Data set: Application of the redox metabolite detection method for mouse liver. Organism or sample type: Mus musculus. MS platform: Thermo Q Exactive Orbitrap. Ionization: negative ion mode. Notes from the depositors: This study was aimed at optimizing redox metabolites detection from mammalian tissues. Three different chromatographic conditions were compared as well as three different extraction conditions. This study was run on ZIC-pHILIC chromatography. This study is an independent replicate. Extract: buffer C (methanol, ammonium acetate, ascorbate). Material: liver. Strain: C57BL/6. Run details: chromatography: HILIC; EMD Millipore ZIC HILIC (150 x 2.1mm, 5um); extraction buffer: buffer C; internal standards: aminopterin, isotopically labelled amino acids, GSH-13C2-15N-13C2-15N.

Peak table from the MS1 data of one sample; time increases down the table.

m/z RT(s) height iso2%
424.980 625 2.8e4 -
717.072 625 2.6e4 -
206.950 625 2.2e4 -
149.061 625 2.1e4 -
222.915 628 5.3e4 -
380.047 628 3.7e4 -
382.551 628 3.1e4 -
412.986 628 2.5e4 -
159.030 628 2.2e4 -
155.071 630 3.8e4 -
467.000 630 3.7e4 -
173.082 630 3.0e4 -
74.994 630 3.0e4 -
233.078 630 2.4e4 -
211.134 630 2.2e4 -
309.046 632 1.2e5 -
445.017 632 6.5e4 -
332.063 632 5.3e4 -
307.115 632 3.5e4 -
131.071 632 3.2e4 -
369.068 632 2.8e4 -
154.996 632 2.6e4 -
161.994 632 2.4e4 -
323.048 632 2.4e4 -
258.891 632 2.3e4 -
112.999 632 2.2e4 -
236.988 634 6.3e4 -
259.970 634 5.5e4 -
260.892 634 4.4e4 -
116.080 634 2.7e4 -
379.930 634 2.5e4 -
190.973 634 2.2e4 -
333.027 635 7.7e4 -
335.043 635 4.2e4 -
275.022 636 9.1e4 -
177.004 636 6.7e4 -
237.989 636 6.6e4 -
136.962 636 6.5e4 -
220.900 636 5.0e4 -
288.997 636 4.5e4 -
98.974 636 4.0e4 -
252.973 636 3.7e4 -
451.050 636 3.4e4 -
326.989 636 3.3e4 -
420.022 636 3.2e4 -
357.948 636 3.1e4 -
312.994 636 3.1e4 -
172.025 636 2.9e4 -
214.883 636 2.6e4 -
86.025 636 2.5e4 -
427.054 636 2.4e4 -
330.871 636 2.4e4 -
350.042 636 2.1e4 -
307.008 636 2.1e4 -
268.983 636 2.1e4 -
239.129 636 2.0e4 -
254.913 638 1.2e5 -
453.066 638 5.9e4 -
236.903 638 5.5e4 -
337.078 638 4.5e4 -
346.987 638 2.6e4 -
375.038 639 1.5e5 -
412.883 639 8.3e4 -
434.865 639 7.5e4 -
519.052 639 6.7e4 -
316.036 639 6.5e4 -
606.075 639 6.2e4 -
332.062 639 5.8e4 -
393.049 639 5.7e4 -
340.125 639 5.1e4 -
532.842 639 4.5e4 -
127.004 639 4.0e4 -
435.055 639 3.7e4 -
146.046 639 3.7e4 -
361.022 639 3.3e4 -
294.984 639 3.3e4 -
182.010 639 3.2e4 -
374.042 639 3.1e4 -
158.925 639 2.9e4 -
200.986 639 2.8e4 -
437.034 639 2.7e4 -
116.035 639 2.7e4 -
441.180 639 2.7e4 -
416.966 639 2.5e4 -
554.824 639 2.5e4 -
431.036 639 2.4e4 -
337.000 639 2.3e4 -
153.092 639 2.3e4 -
476.959 640 8.4e4 -
292.923 640 4.5e4 -
378.982 641 1.2e5 -
336.888 641 1.0e5 -
409.044 641 9.2e4 -
334.880 641 6.1e4 -
168.991 641 6.0e4 -
136.950 641 4.5e4 -
356.092 641 4.3e4 -
498.940 641 3.9e4 -
601.139 641 3.1e4 -
574.936 641 2.9e4 -
